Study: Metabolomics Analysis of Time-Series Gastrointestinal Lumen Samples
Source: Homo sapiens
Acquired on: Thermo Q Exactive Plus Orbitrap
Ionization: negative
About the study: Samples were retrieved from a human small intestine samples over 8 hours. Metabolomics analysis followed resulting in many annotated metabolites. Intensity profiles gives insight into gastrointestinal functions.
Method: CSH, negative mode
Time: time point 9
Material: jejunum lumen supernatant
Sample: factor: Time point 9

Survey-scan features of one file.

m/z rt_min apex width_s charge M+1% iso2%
210.0583 2.75 2.1e5 5 - - -
212.0994 2.75 2.1e5 3 - - -
215.0033 2.76 3.4e5 3 - - -
155.9453 2.76 2.6e5 5 - - -
226.0897 2.76 1.3e5 3 - - -
292.9445 2.76 1.1e5 3 - - -
210.9304 2.76 4.2e5 4 - - -
137.0259 2.76 3.9e5 3 - - -
234.9195 2.76 2.5e5 5 - - -
209.9330 2.76 1.0e5 2 - - -
212.0957 2.77 2.1e5 3 - - -
139.0215 2.77 8.7e4 3 - - -
639.2675 2.78 5.2e5 3 1 37 50
547.3058 2.78 2.6e5 2 - - -
310.9009 2.78 1.7e5 3 - - -
233.9230 2.78 1.7e5 5 - - -
218.0051 2.78 1.1e5 3 - - -
118.0281 2.78 1.1e5 4 - - -
286.9108 2.78 4.1e5 3 - - -
232.9780 2.78 3.0e5 5 - - -
468.3014 2.78 2.8e5 2 - - -
116.3255 2.78 2.7e5 2 - - -
288.9076 2.78 2.2e5 2 - - -
469.2639 2.78 2.1e5 4 - - -
142.9772 2.78 1.7e5 4 - - -
262.0198 2.78 1.5e5 3 - - -
370.2427 2.78 1.5e5 3 - - -
445.2200 2.78 1.4e5 2 - - -
116.3280 2.78 1.3e5 2 - - -
116.9708 2.78 1.3e5 3 - - -
178.9435 2.78 1.1e5 2 - - -
114.9346 2.78 1.0e5 2 - - -
173.9559 2.79 2.9e5 5 - - -
393.2933 2.79 1.9e5 2 - - -
116.9268 2.79 1.5e5 4 - - -
220.0188 2.79 1.4e5 5 - - -
414.8862 2.80 2.2e5 8 - - -
198.0580 2.80 2.1e5 6 - - -
199.1691 2.80 1.4e5 2 - - -
418.9114 2.80 1.3e5 3 - - -
